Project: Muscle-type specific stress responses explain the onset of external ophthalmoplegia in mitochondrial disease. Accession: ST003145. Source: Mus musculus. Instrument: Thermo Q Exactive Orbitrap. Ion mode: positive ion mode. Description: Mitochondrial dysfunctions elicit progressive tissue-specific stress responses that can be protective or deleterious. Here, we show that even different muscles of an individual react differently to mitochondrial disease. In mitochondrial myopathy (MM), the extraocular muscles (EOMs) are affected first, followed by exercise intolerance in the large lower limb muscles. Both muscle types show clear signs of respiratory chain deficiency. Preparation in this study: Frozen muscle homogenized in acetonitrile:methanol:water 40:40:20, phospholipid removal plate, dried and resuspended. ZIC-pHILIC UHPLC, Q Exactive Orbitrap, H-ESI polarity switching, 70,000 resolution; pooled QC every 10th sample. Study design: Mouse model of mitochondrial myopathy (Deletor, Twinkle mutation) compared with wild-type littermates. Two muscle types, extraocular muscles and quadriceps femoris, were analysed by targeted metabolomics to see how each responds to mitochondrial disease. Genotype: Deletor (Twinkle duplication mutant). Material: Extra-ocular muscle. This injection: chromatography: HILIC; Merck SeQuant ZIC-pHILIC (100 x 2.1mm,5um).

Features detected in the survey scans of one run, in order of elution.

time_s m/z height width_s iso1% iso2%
288 313.176 1.3e5 51 - -
288 462.213 1.1e5 16 - -
288 221.153 8.0e4 9 - -
290 338.342 3.5e5 124 - -
290 99.055 1.4e5 15 - -
290 72.044 1.3e5 42 - -
290 265.176 1.3e5 21 - -
290 402.358 1.3e5 21 - -
290 121.101 1.0e5 22 - -
291 376.233 6.5e5 34 19 -
291 232.164 2.6e5 19 - -
291 240.102 2.6e5 16 - -
291 158.092 1.3e5 19 - -
291 274.165 9.9e4 62 - -
291 206.102 9.3e4 22 - -
292 59.061 2.0e6 8 - -
292 139.131 1.2e6 29 - -
292 110.060 4.1e5 12 - -
292 182.048 3.7e5 33 - -
292 173.081 3.5e5 19 - -
292 98.060 1.4e5 15 - -
292 141.091 1.0e5 56 - -
292 118.091 9.9e4 14 - -
292 91.054 8.6e4 15 - -
293 306.307 2.8e5 27 - -
293 163.075 7.7e4 22 - -
294 85.028 1.8e5 22 - -
294 339.345 1.1e5 42 - -
294 227.200 8.3e4 13 - -
294 304.317 8.2e4 11 - -
295 304.175 9.8e4 50 - -
295 267.159 8.2e4 34 - -
295 187.108 7.9e4 15 - -
297 234.159 3.4e5 19 - -
297 233.152 1.6e5 18 - -
297 232.139 1.1e5 15 - -
297 260.095 1.1e5 19 - -
298 214.091 6.0e5 98 - -
298 58.065 2.9e5 42 - -
298 276.126 2.1e5 28 - -
298 113.035 2.1e5 11 - -
298 120.066 1.3e5 19 - -
298 315.158 1.3e5 47 - -
298 100.039 8.3e4 16 - -
299 194.085 1.4e6 71 - -
299 234.077 4.4e5 21 - -
299 143.070 2.4e5 32 - -
299 177.087 1.6e5 16 - -
299 89.071 1.4e5 48 - -
299 232.118 9.4e4 50 - -
299 91.054 9.3e4 12 - -
300 205.118 1.6e5 25 - -
300 118.083 1.0e5 11 - -
300 212.106 8.8e4 12 - -
300 290.160 8.7e4 12 - -
301 230.085 1.5e5 15 - -
301 243.159 9.4e4 8 - -
302 419.131 2.8e5 55 - -
302 238.093 8.5e4 13 - -
304 253.128 4.7e5 16 12 -
304 247.116 1.4e5 16 - -
304 190.119 8.1e4 11 - -
304 191.103 7.6e4 13 - -
305 262.128 9.0e4 26 - -
306 227.128 1.0e5 48 - -
306 204.187 8.8e4 15 - -
306 159.076 7.7e4 18 - -
307 160.133 1.7e6 16 9 -
307 178.053 1.3e6 16 7 4
307 252.108 4.4e5 15 16 -
307 183.102 3.3e5 155 - -
307 217.107 3.3e5 63 - -
307 205.143 2.8e5 92 - -
307 234.097 2.7e5 7 - -
307 168.033 2.0e5 7 - -
307 209.154 2.0e5 116 - -
307 137.046 1.8e5 25 - -
307 255.145 1.8e5 29 - -
307 179.118 1.7e5 19 - -
307 89.060 1.5e5 38 - -
307 197.154 1.4e5 40 - -
307 189.087 1.4e5 23 - -
307 185.092 1.3e5 14 - -
307 265.128 1.3e5 39 - -
307 210.134 1.2e5 20 - -
307 282.155 1.1e5 11 - -
307 253.093 8.1e4 15 - -
307 73.028 7.8e4 8 - -
307 213.094 7.8e4 40 - -
308 256.165 1.7e5 125 - -
308 158.096 8.3e4 8 - -
308 196.081 7.9e4 47 - -
309 119.070 3.4e5 12 - -
309 56.050 2.6e5 51 - -
309 216.159 7.9e4 21 - -
311 61.040 3.5e5 123 - -
311 103.050 2.7e5 15 - -
311 136.057 1.8e5 5 - -
311 112.039 1.3e5 13 - -
311 73.028 1.1e5 10 - -
311 200.092 8.1e4 41 - -
312 231.142 2.4e5 20 - -
312 129.055 9.1e4 43 - -
312 199.133 9.0e4 13 - -
313 163.133 6.0e5 109 - -
313 316.175 1.1e5 30 - -
313 195.138 9.8e4 28 - -
314 147.065 7.8e5 24 - -
314 86.096 5.9e5 36 - -
314 149.117 4.6e5 81 - -
314 167.091 4.0e5 15 - -
314 87.044 3.4e5 22 - -
314 103.039 2.9e5 24 - -
314 506.235 1.2e5 40 - -
315 230.139 1.6e6 24 - -
315 211.133 1.5e5 38 - -
316 327.008 5.7e5 159 - -
316 144.066 4.6e5 67 - -
316 193.143 3.7e5 168 - -
316 130.050 1.2e5 42 - -
316 120.090 1.0e5 13 - -
316 119.083 9.4e4 12 - -
318 268.085 1.1e6 20 - -
318 119.035 4.9e5 17 - -
318 251.185 4.5e5 24 - -
318 119.070 4.3e5 14 - -
318 268.132 4.0e5 14 - -
318 183.106 2.7e5 28 - -
318 73.065 2.6e5 65 - -
318 85.040 2.3e5 15 - -
318 294.100 2.1e5 13 - -
318 57.034 1.9e5 27 - -
318 239.128 1.5e5 20 - -
318 267.638 1.5e5 26 - -
318 479.174 1.2e5 9 - -
318 95.024 1.1e5 13 - -
318 57.033 1.1e5 24 - -
318 299.258 1.0e5 8 - -
318 154.086 1.0e5 10 - -
318 355.368 8.6e4 35 - -
319 257.113 1.7e5 26 - -
319 85.028 1.2e5 14 - -
319 164.056 9.6e4 21 - -
319 200.128 8.2e4 9 - -
320 268.080 5.4e5 19 - -
320 128.107 2.8e5 22 - -
320 185.173 1.7e5 24 - -
320 69.033 1.3e5 17 - -
320 260.150 1.2e5 38 - -
320 69.033 1.0e5 16 - -
320 55.018 7.9e4 12 - -
321 461.181 5.2e5 28 - -
321 136.057 4.4e5 14 - -
321 73.028 2.5e5 12 - -
321 101.060 2.0e5 26 - -
321 178.072 1.9e5 27 - -
321 67.029 1.7e5 38 - -
321 95.060 1.6e5 42 - -
322 276.180 1.2e6 35 - -
322 67.025 4.5e5 23 - -
322 309.130 2.1e5 19 - -
322 61.029 2.0e5 23 - -
322 279.159 1.9e5 9 - -
322 210.133 1.4e5 9 - -
322 133.049 1.3e5 15 - -
322 136.076 1.2e5 10 - -
322 61.028 1.2e5 26 - -
322 268.454 9.1e4 19 - -
322 155.107 9.0e4 21 - -
322 256.175 8.6e4 61 - -
323 184.170 8.6e5 36 - -
323 480.195 7.3e5 28 - -
323 123.117 5.4e5 40 - -
323 215.139 4.6e5 30 - -
323 160.062 2.8e5 42 - -
323 58.065 2.8e5 9 - -
323 164.092 2.0e5 35 - -
323 173.092 1.7e5 42 - -
323 83.056 1.3e5 27 - -
323 268.574 1.2e5 14 - -
323 318.191 1.2e5 5 - -
325 141.113 1.4e5 34 - -
325 309.227 1.3e5 23 - -
325 143.107 1.2e5 28 - -
325 268.042 1.0e5 13 - -
325 169.122 1.0e5 20 - -
325 117.091 1.0e5 31 - -
326 124.112 7.5e5 12 12 -
326 139.073 5.0e5 15 - -
326 73.028 1.7e5 8 - -
326 56.013 1.6e5 38 - -
326 268.570 1.6e5 15 - -
326 268.063 1.5e5 22 - -
326 481.186 1.3e5 14 - -
326 171.102 7.8e4 65 - -
327 149.092 4.7e5 17 - -
327 301.139 4.5e5 36 - -
327 136.021 3.6e5 8 - -
327 269.122 2.3e5 7 - -
327 242.284 1.9e5 19 - -
327 99.055 1.3e5 19 - -
327 170.117 1.2e5 42 - -
327 123.040 1.2e5 56 - -
327 288.253 1.1e5 18 - -
327 166.144 1.0e5 37 - -
327 120.091 1.0e5 12 - -
328 259.174 5.3e5 30 - -
328 139.073 4.2e5 10 - -
328 277.184 1.9e5 22 - -
328 222.170 1.5e5 13 - -
328 258.109 1.3e5 20 - -
328 216.196 1.2e5 34 - -
328 201.112 9.9e4 58 - -
329 585.198 1.7e5 12 - -
329 180.102 8.5e4 62 - -
330 118.123 8.2e4 14 - -
332 114.066 1.3e6 61 - -
332 127.050 2.0e5 29 - -
332 189.148 1.0e5 33 - -
332 179.128 8.0e4 11 - -
333 104.071 1.9e6 15 - -
333 139.050 9.2e5 18 8 -
333 132.066 4.6e5 88 - -
333 228.232 4.1e5 54 - -
333 58.065 2.0e5 26 - -
333 186.149 1.4e5 16 - -
333 268.140 1.1e5 12 - -
333 199.169 1.1e5 81 - -
333 168.102 1.0e5 22 - -
333 276.127 1.0e5 20 - -
334 584.196 5.5e5 15 - -
334 339.081 1.3e5 21 - -
334 157.086 8.3e4 53 - -
334 138.091 8.2e4 13 - -
335 82.053 1.5e6 14 - -
335 144.982 6.6e5 16 - -
335 277.271 1.4e5 11 - -
335 171.138 1.0e5 62 - -
335 362.157 9.3e4 14 - -
336 136.057 3.4e5 7 - -
336 139.042 1.8e5 18 - -
336 274.165 1.2e5 30 - -
336 420.162 1.2e5 22 - -
336 304.175 1.0e5 14 - -
336 73.028 9.6e4 11 - -
336 223.048 9.3e4 35 - -
336 198.043 9.0e4 18 - -
337 355.055 1.3e5 20 - -
339 199.037 1.7e5 19 - -
340 276.268 4.7e5 32 - -
340 136.104 8.7e4 18 - -
341 136.057 5.0e5 12 - -
341 136.067 2.8e5 15 - -
341 159.076 1.8e5 30 - -
341 243.159 7.8e4 9 - -
342 137.059 8.5e5 42 - -
342 141.066 5.7e5 24 - -
342 140.071 8.3e4 25 - -
342 107.070 7.8e4 51 - -
343 452.154 1.2e5 13 - -
343 263.040 9.3e4 32 - -
343 383.217 7.6e4 16 - -
343 268.127 7.6e4 15 - -
344 173.128 5.1e5 43 - -
344 96.044 2.0e5 21 - -
344 314.091 8.2e4 15 - -
346 114.055 3.5e5 41 - -
346 207.113 3.3e5 29 - -
346 117.066 1.4e5 23 - -
346 347.149 1.2e5 16 - -
346 134.081 1.0e5 21 - -
346 129.066 9.3e4 27 - -
347 200.164 1.7e5 30 - -
348 180.032 4.6e5 30 - -
348 232.254 1.1e5 30 - -
349 241.058 3.1e5 28 - -
349 115.087 2.3e5 14 - -
350 126.066 2.4e5 25 - -
350 136.068 1.8e5 14 - -
350 186.076 9.4e4 19 - -
350 299.258 8.7e4 30 - -
351 115.070 1.5e6 6 - -
356 114.062 5.8e5 7 - -
356 111.092 2.6e5 19 - -
356 355.172 1.6e5 13 - -
356 249.121 1.4e5 14 - -
356 222.103 8.6e4 51 - -
356 192.069 8.3e4 22 - -
357 381.163 3.2e5 22 - -
357 404.187 9.4e4 34 - -
359 82.053 1.6e6 19 - -
359 56.050 2.7e5 89 - -
359 271.092 1.8e5 21 - -
359 430.158 1.3e5 16 - -
359 123.079 8.8e4 18 - -
360 146.117 5.3e5 39 - -
360 198.185 3.4e5 175 - -
360 182.081 1.7e5 28 - -
360 125.071 8.6e4 53 - -
360 413.257 7.7e4 29 - -
361 218.211 1.9e6 5 14 -
361 192.159 6.8e5 5 - -
361 114.059 2.9e5 7 - -
361 246.206 2.4e5 6 - -
361 124.058 2.4e5 6 - -
361 132.077 2.3e5 27 - -
361 302.196 2.0e5 35 - -
361 282.191 1.7e5 27 - -
361 266.152 1.5e5 7 - -
362 136.048 4.5e5 22 - -
362 228.122 4.3e5 16 - -
362 118.091 1.1e5 28 - -
362 228.268 8.6e4 29 - -
362 114.048 7.6e4 14 - -
363 227.113 1.2e5 14 - -
364 115.063 1.6e6 12 6 -
364 86.071 5.2e5 21 - -
364 152.022 2.4e5 21 - -
364 155.093 8.9e4 19 - -
366 104.107 3.7e5 28 - -
366 217.014 8.7e4 13 - -
367 114.072 4.6e5 20 - -
367 216.232 1.3e5 56 - -
367 143.082 1.2e5 44 - -
367 239.149 1.1e5 47 - -
367 249.107 1.1e5 15 - -
367 332.185 1.1e5 92 - -
367 222.133 1.1e5 20 - -
368 114.062 9.2e5 14 - -
368 116.073 1.1e5 22 - -
369 325.154 6.7e5 27 - -
369 114.099 2.4e5 13 - -
369 114.074 1.6e5 16 - -
369 307.143 9.2e4 18 - -
369 402.224 8.7e4 19 - -
370 82.053 1.8e6 30 - -
370 116.070 4.8e5 25 - -
370 144.175 3.7e5 28 - -
370 352.198 3.0e5 25 17 -
370 181.053 2.3e5 21 - -
370 114.081 1.2e5 19 - -
370 114.084 8.5e4 15 - -
371 114.079 1.2e5 12 - -
371 71.049 9.9e4 6 - -
371 115.073 8.5e4 32 - -
373 119.070 4.0e5 6 - -
374 104.071 1.9e6 35 - -
374 144.982 7.7e5 65 - -
374 251.128 1.2e5 14 - -
374 279.131 1.2e5 20 - -
374 326.158 1.1e5 26 - -
375 368.202 2.1e5 19 - -
375 366.152 1.8e5 12 - -
375 85.028 9.8e4 27 - -
376 239.139 1.7e6 159 16 -
376 255.144 1.4e6 19 10 6
376 166.072 1.3e6 19 8 -
376 115.063 1.0e6 9 - -
376 193.134 2.5e5 61 - -
376 313.176 1.5e5 21 - -
376 100.112 1.1e5 72 - -
377 141.066 8.7e5 37 9 -
377 252.125 3.1e5 9 - -
377 114.055 3.1e5 9 - -
377 243.117 1.7e5 9 - -
377 187.096 1.1e5 14 - -
377 244.191 8.1e4 50 - -
377 163.075 7.8e4 20 - -
377 326.198 7.8e4 11 - -
378 137.046 6.0e5 20 - -
378 201.052 4.9e5 13 - -
378 277.125 1.5e5 11 - -
378 168.066 1.5e5 14 - -
378 172.170 1.2e5 18 - -
378 98.984 1.1e5 16 - -
378 265.139 8.7e4 16 - -
378 328.011 7.7e4 46 - -
380 328.177 8.4e4 9 - -
381 242.113 1.4e6 12 - -
381 159.121 6.6e5 21 - -
381 394.199 4.2e5 14 - -
381 149.081 2.1e5 25 - -
381 218.128 2.0e5 27 - -
381 131.070 1.6e5 20 - -
381 57.034 1.3e5 20 - -
381 393.202 1.3e5 8 - -
381 366.131 1.1e5 7 - -
381 159.065 1.1e5 11 - -
381 175.108 9.9e4 15 - -
381 250.140 9.7e4 16 - -
381 140.107 8.5e4 11 - -
381 199.181 8.1e4 20 - -
382 83.049 6.5e5 8 - -
382 383.206 8.6e4 16 - -
383 184.118 1.6e6 20 9 -
383 280.144 3.4e5 22 23 -
383 70.065 1.5e5 8 - -
383 190.077 9.7e4 21 - -
384 103.054 6.9e5 6 - -
384 91.054 1.4e5 9 - -
